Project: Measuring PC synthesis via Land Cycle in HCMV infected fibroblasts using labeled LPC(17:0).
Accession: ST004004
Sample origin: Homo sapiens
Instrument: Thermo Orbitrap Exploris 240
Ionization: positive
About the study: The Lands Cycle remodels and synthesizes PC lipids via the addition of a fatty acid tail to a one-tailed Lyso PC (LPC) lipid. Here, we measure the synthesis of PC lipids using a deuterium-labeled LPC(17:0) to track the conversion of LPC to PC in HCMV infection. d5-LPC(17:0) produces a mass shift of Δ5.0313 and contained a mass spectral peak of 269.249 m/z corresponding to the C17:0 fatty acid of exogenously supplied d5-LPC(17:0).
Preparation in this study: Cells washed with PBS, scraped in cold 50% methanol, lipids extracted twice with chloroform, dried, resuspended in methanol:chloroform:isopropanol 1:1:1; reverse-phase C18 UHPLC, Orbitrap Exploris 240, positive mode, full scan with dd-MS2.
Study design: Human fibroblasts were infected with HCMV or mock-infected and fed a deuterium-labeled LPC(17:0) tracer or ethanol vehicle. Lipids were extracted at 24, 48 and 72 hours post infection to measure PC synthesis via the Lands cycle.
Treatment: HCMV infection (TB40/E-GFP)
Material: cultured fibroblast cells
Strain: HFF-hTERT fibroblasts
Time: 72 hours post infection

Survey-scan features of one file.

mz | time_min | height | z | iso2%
258.2701 | 19.50 | 8.2e4 | - | -
963.9130 | 19.50 | 4.1e4 | - | -
485.2725 | 19.52 | 2.1e5 | - | -
408.2381 | 19.52 | 4.2e4 | - | -
930.8469 | 19.59 | 4.4e4 | - | -
508.1918 | 19.66 | 4.3e4 | - | -
968.8627 | 19.68 | 4.3e4 | - | -
427.3691 | 19.77 | 4.7e4 | - | -
565.4345 | 19.79 | 5.0e4 | - | -
804.5036 | 19.79 | 4.9e4 | - | -
474.0711 | 19.81 | 1.5e5 | - | -
904.8315 | 19.81 | 6.5e4 | - | -
494.4113 | 19.83 | 1.3e5 | - | -
568.2492 | 19.96 | 4.3e4 | - | -
962.9087 | 19.97 | 5.1e4 | - | -
744.4466 | 19.97 | 4.2e4 | - | -
221.1172 | 19.98 | 8.5e4 | - | -
491.2311 | 20.03 | 5.2e4 | - | -
214.2165 | 20.04 | 4.3e4 | - | -
904.8314 | 20.05 | 5.9e4 | - | -
390.2276 | 20.11 | 4.2e4 | - | -
396.2289 | 20.12 | 4.4e4 | - | -
696.6131 | 20.12 | 4.3e4 | - | -
399.3378 | 20.19 | 5.2e4 | - | -
492.3318 | 20.22 | 4.2e4 | - | -
396.3473 | 20.25 | 5.8e4 | - | -
962.9090 | 20.26 | 6.5e4 | 1 | -
666.3116 | 20.26 | 4.1e4 | - | -
946.8787 | 20.27 | 4.8e4 | 1 | -
643.3455 | 20.29 | 4.5e4 | - | -
440.3581 | 20.30 | 1.3e5 | - | -
906.8471 | 20.30 | 4.6e4 | - | -
904.8313 | 20.31 | 6.7e4 | - | -
611.4133 | 20.31 | 6.3e4 | - | -
968.8632 | 20.31 | 5.0e4 | - | -
475.0744 | 20.31 | 4.7e4 | - | -
574.2022 | 20.31 | 4.3e4 | - | -
495.2716 | 20.40 | 4.4e4 | - | -
506.4203 | 20.44 | 4.8e4 | - | -
904.8297 | 20.45 | 5.2e4 | - | -
485.3877 | 20.45 | 4.5e4 | - | -
489.3127 | 20.49 | 5.0e4 | - | -
907.2584 | 20.51 | 4.5e4 | - | -
355.0699 | 20.51 | 4.1e4 | - | -
835.2373 | 20.59 | 4.1e4 | - | -
954.8471 | 20.60 | 4.5e4 | - | -
878.8166 | 20.62 | 7.1e4 | - | -
621.4970 | 20.62 | 4.5e4 | - | -
410.1655 | 20.66 | 4.2e4 | - | -
505.3273 | 20.67 | 4.6e4 | - | -
906.8468 | 20.70 | 4.1e4 | - | -
441.3615 | 20.74 | 4.3e4 | - | -
617.4661 | 20.77 | 7.0e4 | - | -
414.2695 | 20.78 | 2.7e5 | - | -
379.0136 | 20.85 | 4.9e4 | - | -
904.8319 | 20.89 | 6.4e4 | - | -
349.2948 | 20.94 | 6.5e4 | - | -
786.4932 | 20.94 | 5.4e4 | - | -
499.4034 | 20.94 | 4.7e4 | - | -
451.3610 | 20.96 | 8.5e4 | - | -
475.0745 | 21.00 | 4.8e4 | - | -
906.2579 | 21.05 | 4.7e4 | - | -
382.3163 | 21.07 | 4.2e4 | - | -
256.1842 | 21.18 | 4.3e4 | - | -
804.5037 | 21.18 | 4.3e4 | - | -
596.3579 | 21.20 | 4.7e4 | - | -
521.4393 | 21.29 | 4.6e4 | - | -
285.1539 | 21.30 | 5.4e4 | - | -
341.1746 | 21.31 | 4.5e4 | - | -
436.2330 | 21.36 | 4.8e4 | - | -
420.3448 | 21.38 | 7.4e4 | - | -
507.3655 | 21.40 | 9.1e4 | - | -
878.8163 | 21.42 | 5.5e4 | - | -
357.3183 | 21.45 | 9.3e4 | - | -
643.3455 | 21.55 | 4.2e4 | - | -
954.8472 | 21.56 | 4.9e4 | - | -
412.1885 | 21.59 | 6.3e4 | - | -
626.2323 | 21.60 | 4.1e4 | - | -
517.3353 | 21.62 | 4.1e4 | - | -
513.8425 | 21.64 | 1.2e5 | - | -
647.2976 | 21.64 | 4.9e4 | - | -
214.2165 | 21.64 | 4.4e4 | - | -
258.2701 | 21.70 | 8.0e4 | - | -
509.2121 | 21.73 | 4.5e4 | - | -
415.2729 | 21.74 | 5.1e4 | - | -
484.2751 | 21.75 | 8.0e4 | - | -
521.7724 | 21.75 | 4.7e4 | - | -
498.3999 | 21.78 | 1.4e5 | 1 | -
279.2487 | 21.78 | 4.9e4 | - | -
570.4576 | 21.78 | 4.9e4 | - | -
752.3997 | 21.78 | 4.3e4 | - | -
614.4834 | 21.78 | 4.1e4 | - | -
757.3550 | 21.79 | 5.4e4 | - | -
616.4627 | 21.81 | 2.3e5 | - | -
274.2740 | 21.81 | 1.7e5 | 1 | -
435.3217 | 21.81 | 1.2e5 | - | -
718.5306 | 21.81 | 1.0e5 | - | -
446.2902 | 21.81 | 8.1e4 | - | -
445.2696 | 21.81 | 8.1e4 | - | -
302.3053 | 21.81 | 7.7e4 | - | -
557.4525 | 21.81 | 6.0e4 | - | -
641.5457 | 21.81 | 5.9e4 | - | -
463.2803 | 21.81 | 5.6e4 | - | -
762.5568 | 21.81 | 5.4e4 | - | -
512.3370 | 21.81 | 5.1e4 | - | -
972.8939 | 21.81 | 4.8e4 | - | -
505.3274 | 21.81 | 4.3e4 | - | -
788.6165 | 21.82 | 4.3e5 | - | -
786.6001 | 21.82 | 3.8e5 | 1 | -
462.2659 | 21.82 | 2.8e5 | - | -
732.5538 | 21.82 | 2.6e5 | 1 | -
572.4366 | 21.82 | 2.6e5 | 1 | -
586.4524 | 21.82 | 2.5e5 | 1 | -
765.5767 | 21.82 | 2.4e5 | - | -
528.4107 | 21.82 | 2.4e5 | - | -
750.5581 | 21.82 | 2.2e5 | 1 | -
674.5046 | 21.82 | 2.0e5 | - | -
660.4890 | 21.82 | 1.9e5 | 1 | -
542.4261 | 21.82 | 1.9e5 | - | -
630.4784 | 21.82 | 1.6e5 | - | -
484.3843 | 21.82 | 1.5e5 | - | -
675.5528 | 21.82 | 1.5e5 | - | -
704.5149 | 21.82 | 1.2e5 | 1 | -
514.3950 | 21.82 | 1.1e5 | - | -
932.8633 | 21.82 | 1.1e5 | - | -
396.3320 | 21.82 | 1.1e5 | - | -
602.4473 | 21.82 | 1.0e5 | - | -
613.5148 | 21.82 | 9.8e4 | - | -
585.4839 | 21.82 | 9.7e4 | - | -
646.4734 | 21.82 | 9.5e4 | - | -
467.2212 | 21.82 | 9.3e4 | - | -
209.2012 | 21.82 | 8.8e4 | - | -
879.8192 | 21.82 | 8.6e4 | - | -
904.8312 | 21.82 | 8.4e4 | - | -
881.7558 | 21.82 | 7.6e4 | 1 | -
768.7069 | 21.82 | 7.3e4 | - | -
962.9080 | 21.82 | 7.2e4 | - | -
476.3066 | 21.82 | 6.8e4 | - | -
690.4995 | 21.82 | 6.7e4 | - | -
879.7401 | 21.82 | 6.4e4 | - | -
748.5412 | 21.82 | 6.2e4 | - | -
707.4908 | 21.82 | 6.0e4 | - | -
944.8628 | 21.82 | 5.9e4 | - | -
782.5677 | 21.82 | 5.3e4 | - | -
906.8470 | 21.82 | 5.2e4 | - | -
559.4245 | 21.82 | 5.1e4 | - | -
621.4970 | 21.82 | 4.7e4 | - | -
832.5045 | 21.82 | 4.2e4 | - | -
731.6156 | 21.82 | 4.2e4 | - | -
445.2333 | 21.84 | 2.0e5 | 1 | -
564.3590 | 21.84 | 1.7e5 | - | -
295.9564 | 21.84 | 1.4e5 | - | -
520.3328 | 21.84 | 9.8e4 | - | -
920.5562 | 21.84 | 9.0e4 | - | -
310.0085 | 21.84 | 7.5e4 | - | -
543.3402 | 21.84 | 6.6e4 | - | -
617.3847 | 21.84 | 5.2e4 | 2 | -
876.5300 | 21.84 | 4.7e4 | - | -
918.7016 | 21.84 | 4.2e4 | - | -
626.2331 | 21.84 | 4.1e4 | - | -
306.2766 | 21.85 | 1.5e5 | - | -
565.3533 | 21.85 | 9.0e4 | 2 | -
587.3665 | 21.85 | 8.5e4 | 2 | -
580.4056 | 21.85 | 7.5e4 | - | -
663.4959 | 21.85 | 6.0e4 | - | -
661.4107 | 21.85 | 5.9e4 | - | -
835.2379 | 21.85 | 4.4e4 | - | -
397.1412 | 21.86 | 1.3e5 | 1 | -
608.3853 | 21.86 | 1.1e5 | - | -
415.1517 | 21.86 | 9.9e4 | 1 | -
505.1989 | 21.86 | 9.1e4 | - | -
652.4114 | 21.86 | 8.1e4 | - | -
457.1987 | 21.86 | 6.6e4 | - | -
696.4375 | 21.86 | 5.1e4 | - | -
639.3976 | 21.86 | 5.0e4 | 2 | -
919.7143 | 21.86 | 4.4e4 | - | -
487.1882 | 21.88 | 5.2e4 | - | -
535.3353 | 21.88 | 4.9e4 | 2 | -
635.4648 | 21.89 | 1.3e5 | 1 | -
439.1882 | 21.89 | 1.0e5 | 1 | -
511.3975 | 21.89 | 5.4e4 | - | -
917.6985 | 21.89 | 4.9e4 | - | -
497.3818 | 21.90 | 8.9e4 | 1 | -
631.3927 | 21.90 | 6.0e4 | 2 | -
579.4022 | 21.92 | 2.0e5 | - | -
607.4336 | 21.92 | 1.7e5 | 1 | -
425.1362 | 21.92 | 6.7e4 | - | -
242.9254 | 21.92 | 5.7e4 | - | -
760.8219 | 21.93 | 6.6e4 | - | -
540.8896 | 21.93 | 6.0e4 | - | -
653.4055 | 21.93 | 5.4e4 | 2 | -
447.9041 | 21.93 | 5.3e4 | - | -
906.8245 | 21.93 | 4.8e4 | - | -
472.9021 | 21.93 | 4.6e4 | - | -
740.4638 | 21.93 | 4.2e4 | - | -
226.9515 | 21.95 | 3.0e5 | - | -
429.2403 | 21.95 | 1.4e5 | 1 | -
770.8506 | 21.95 | 1.3e5 | - | -
551.3711 | 21.95 | 1.1e5 | 1 | -
420.8851 | 21.95 | 5.8e4 | - | -
624.8475 | 21.95 | 5.4e4 | - | -
488.8723 | 21.95 | 5.1e4 | - | -
719.8536 | 21.95 | 4.9e4 | - | -
430.9139 | 21.96 | 3.1e5 | 1 | -
278.2453 | 21.96 | 2.3e5 | - | -
498.9014 | 21.96 | 2.0e5 | 1 | -
702.8634 | 21.96 | 1.8e5 | - | -
838.8376 | 21.96 | 1.3e5 | - | -
692.8347 | 21.96 | 8.0e4 | - | -
556.8597 | 21.96 | 5.4e4 | - | -
608.8771 | 21.96 | 5.1e4 | - | -
566.8888 | 21.97 | 2.0e5 | - | -
634.8762 | 21.97 | 1.5e5 | - | -
362.9264 | 21.97 | 9.0e4 | - | -
787.8408 | 21.97 | 4.6e4 | - | -
425.1744 | 21.97 | 4.4e4 | - | -
379.1307 | 21.99 | 2.2e5 | 1 | -
446.8878 | 22.00 | 4.7e4 | - | -
288.9219 | 22.07 | 9.1e4 | - | -
513.8430 | 22.16 | 7.4e4 | - | -
790.5592 | 22.21 | 5.5e4 | - | -
513.8430 | 22.27 | 1.2e5 | - | -
513.8431 | 22.47 | 7.9e4 | - | -
379.0137 | 22.47 | 4.7e4 | - | -
209.1172 | 22.69 | 1.1e5 | - | -
918.3286 | 22.78 | 4.2e4 | - | -
513.8428 | 22.80 | 4.9e4 | - | -
214.9176 | 23.52 | 7.8e4 | - | -
350.8924 | 23.54 | 6.9e4 | - | -
282.9049 | 23.84 | 6.1e4 | - | -
288.9219 | 23.91 | 1.1e5 | - | -
288.9219 | 24.02 | 1.1e5 | - | -
209.1172 | 25.06 | 8.0e4 | - | -
493.2583 | 26.46 | 4.6e4 | - | -
484.2691 | 26.48 | 2.7e5 | 1 | -
274.2740 | 26.48 | 1.2e5 | 1 | -
464.2641 | 26.48 | 7.3e4 | - | -
309.2059 | 26.48 | 4.7e4 | - | -
683.3184 | 26.48 | 4.4e4 | - | -
617.4660 | 26.48 | 4.1e4 | - | -
415.2115 | 26.48 | 4.1e4 | - | -
276.1957 | 26.48 | 4.1e4 | - | -
489.2246 | 26.50 | 2.1e5 | - | -
295.1902 | 26.51 | 4.8e4 | - | -
437.2726 | 26.52 | 9.9e4 | - | -
277.1797 | 26.52 | 8.9e4 | - | -
251.1641 | 26.54 | 9.2e4 | - | -
221.1172 | 26.55 | 9.5e4 | - | -
302.3052 | 26.57 | 7.6e4 | - | -
720.4100 | 26.58 | 5.9e4 | 1 | -
725.3652 | 26.58 | 5.5e4 | - | -
357.1470 | 26.58 | 5.5e4 | - | -
472.2174 | 26.58 | 5.2e4 | - | -
602.4470 | 26.58 | 4.8e4 | 1 | -
418.2587 | 26.59 | 3.4e5 | 1 | -
209.1172 | 26.59 | 3.1e5 | 1 | -
423.2142 | 26.59 | 2.6e5 | 1 | -
660.4888 | 26.59 | 1.5e5 | 1 | -
453.2247 | 26.59 | 7.6e4 | 1 | -
448.2693 | 26.59 | 6.5e4 | - | -
558.4208 | 26.59 | 6.5e4 | 1 | -
716.4360 | 26.59 | 6.0e4 | - | -
936.5665 | 26.59 | 5.7e4 | - | -
892.5405 | 26.59 | 5.3e4 | 1 | -
660.3527 | 26.59 | 4.5e4 | - | -
907.2583 | 26.59 | 4.2e4 | - | -
478.3162 | 26.61 | 3.7e5 | 1 | -
527.3195 | 26.61 | 7.8e4 | - | -
371.1627 | 26.61 | 7.7e4 | - | -
514.3948 | 26.61 | 7.0e4 | - | -
299.0616 | 26.61 | 6.8e4 | - | -
804.4883 | 26.61 | 6.0e4 | 1 | -
431.2427 | 26.61 | 4.5e4 | 1 | -
236.1726 | 26.61 | 4.3e4 | - | -
528.4104 | 26.62 | 1.7e5 | - | -
616.4626 | 26.62 | 1.5e5 | - | -
674.5042 | 26.62 | 1.3e5 | - | -
704.5147 | 26.62 | 9.5e4 | 1 | -
502.3526 | 26.62 | 9.3e4 | - | -
562.4099 | 26.62 | 8.3e4 | - | -
718.5304 | 26.62 | 7.6e4 | 1 | -
848.5141 | 26.62 | 5.7e4 | 1 | -
327.0780 | 26.62 | 5.0e4 | - | -
532.2750 | 26.62 | 4.5e4 | - | -
646.4731 | 26.62 | 4.4e4 | - | -
466.2587 | 26.63 | 2.6e5 | 1 | -
483.2715 | 26.63 | 2.3e5 | - | -
572.4366 | 26.63 | 1.9e5 | 1 | -
630.4782 | 26.63 | 1.5e5 | 1 | -
330.3365 | 26.63 | 5.3e4 | - | -
595.3715 | 26.63 | 4.4e4 | - | -
658.4097 | 26.63 | 4.2e4 | - | -
471.2140 | 26.65 | 1.4e5 | - | -
399.2506 | 26.65 | 1.2e5 | 1 | -
703.4027 | 26.65 | 6.1e4 | - | -
258.2699 | 26.65 | 5.3e4 | - | -
470.3686 | 26.65 | 4.9e4 | - | -
760.4619 | 26.65 | 4.4e4 | - | -
526.3162 | 26.66 | 1.8e5 | - | -
484.3842 | 26.66 | 1.3e5 | 1 | -
531.2715 | 26.66 | 9.3e4 | - | -
335.2791 | 26.68 | 7.2e4 | - | -
529.4138 | 26.68 | 7.0e4 | - | -
675.5076 | 26.68 | 6.8e4 | - | -
402.2082 | 26.68 | 6.0e4 | - | -
223.0636 | 26.68 | 5.4e4 | - | -
835.2372 | 26.68 | 4.6e4 | - | -
1040.6296 | 26.68 | 4.2e4 | - | -
385.1784 | 26.68 | 4.1e4 | - | -
542.4261 | 26.69 | 1.8e5 | 1 | -
642.3422 | 26.69 | 1.3e5 | 1 | -
574.3161 | 26.69 | 9.0e4 | - | -
610.4098 | 26.69 | 5.7e4 | - | -
678.4781 | 26.69 | 5.3e4 | - | -
402.3578 | 26.69 | 4.7e4 | - | -
579.2714 | 26.69 | 4.1e4 | - | -
440.3581 | 26.70 | 9.9e4 | 1 | -
550.3524 | 26.70 | 8.3e4 | - | -
644.4939 | 26.70 | 6.6e4 | - | -
707.3547 | 26.70 | 6.3e4 | 1 | -
573.3583 | 26.70 | 4.9e4 | - | -
586.4522 | 26.72 | 1.7e5 | 1 | -
498.3999 | 26.72 | 1.6e5 | 1 | -
702.3994 | 26.72 | 1.3e5 | - | -
492.3236 | 26.72 | 9.1e4 | - | -
410.3476 | 26.72 | 9.0e4 | - | -
396.3320 | 26.72 | 7.8e4 | - | -
996.6025 | 26.72 | 6.0e4 | 1 | -
864.5244 | 26.72 | 5.9e4 | - | -
688.5198 | 26.72 | 4.5e4 | - | -
906.2576 | 26.72 | 4.4e4 | - | -
762.4565 | 26.73 | 9.1e4 | - | -
414.2638 | 26.73 | 8.3e4 | - | -
908.5504 | 26.73 | 7.6e4 | - | -
371.1012 | 26.73 | 7.6e4 | - | -
363.1719 | 26.73 | 6.4e4 | - | -
571.4606 | 26.73 | 5.6e4 | - | -
634.4523 | 26.73 | 4.9e4 | - | -
614.4833 | 26.74 | 1.3e5 | 1 | -
454.3738 | 26.74 | 1.2e5 | 1 | -
658.5095 | 26.74 | 1.1e5 | 1 | -
556.4417 | 26.74 | 9.5e4 | - | -
512.4155 | 26.74 | 8.9e4 | - | -
258.2700 | 26.74 | 8.8e4 | - | -
672.5250 | 26.74 | 8.4e4 | - | -
576.4174 | 26.74 | 6.3e4 | 1 | -
952.5767 | 26.74 | 6.2e4 | 1 | -
590.4259 | 26.74 | 5.2e4 | - | -
600.4678 | 26.76 | 8.3e4 | 1 | -
490.3161 | 26.76 | 6.8e4 | - | -
349.2947 | 26.76 | 5.8e4 | - | -
767.4122 | 26.76 | 5.1e4 | 1 | -
329.1594 | 26.76 | 4.7e4 | - | -
424.3633 | 26.76 | 4.6e4 | - | -
403.2327 | 26.77 | 1.5e5 | - | -
504.3529 | 26.77 | 9.4e4 | - | -
228.2321 | 26.77 | 6.3e4 | - | -
820.4984 | 26.77 | 5.8e4 | - | -
468.3894 | 26.77 | 5.5e4 | - | -
746.5616 | 26.77 | 5.1e4 | - | -
359.3712 | 26.77 | 4.8e4 | - | -
425.2145 | 26.78 | 1.3e5 | 1 | -
251.0467 | 26.78 | 1.0e5 | - | -
702.5356 | 26.78 | 7.6e4 | 1 | -
776.4724 | 26.78 | 4.5e4 | - | -
483.4083 | 26.78 | 4.5e4 | - | -
475.2971 | 26.80 | 2.1e5 | 1 | -
497.2790 | 26.80 | 1.0e5 | 1 | -
519.2608 | 26.80 | 8.2e4 | - | -
716.5510 | 26.80 | 6.3e4 | - | -
538.3161 | 26.80 | 5.0e4 | - | -
760.5834 | 26.80 | 4.4e4 | - | -
430.2586 | 26.80 | 4.3e4 | - | -
498.3787 | 26.80 | 4.1e4 | - | -
791.5614 | 26.80 | 4.1e4 | - | -
500.3944 | 26.81 | 2.4e5 | 1 | -
358.3679 | 26.81 | 2.0e5 | - | -
526.4312 | 26.81 | 1.5e5 | - | -
430.3890 | 26.81 | 7.2e4 | - | -
419.2345 | 26.81 | 5.9e4 | - | -
671.5313 | 26.81 | 4.9e4 | - | -
570.4573 | 26.83 | 1.7e5 | - | -
419.2428 | 26.83 | 7.8e4 | - | -
355.0698 | 26.85 | 5.6e4 | - | -
527.4345 | 26.85 | 5.1e4 | - | -
584.4729 | 26.87 | 1.3e5 | - | -
628.4990 | 26.88 | 1.0e5 | 1 | -
394.3527 | 26.88 | 5.2e4 | - | -
482.4050 | 26.89 | 1.3e5 | - | -
438.3788 | 26.89 | 1.3e5 | - | -
409.1621 | 26.89 | 5.5e4 | - | -
420.3319 | 26.91 | 5.5e4 | - | -
585.4765 | 26.91 | 4.7e4 | - | -
540.4468 | 26.92 | 1.2e5 | 1 | -
405.2101 | 26.92 | 4.2e4 | - | -
496.4207 | 26.94 | 1.0e5 | 1 | -
425.1742 | 26.94 | 6.7e4 | - | -
286.3013 | 26.95 | 6.1e4 | - | -
622.5150 | 26.96 | 9.6e4 | 1 | -
396.3472 | 26.96 | 8.0e4 | - | -
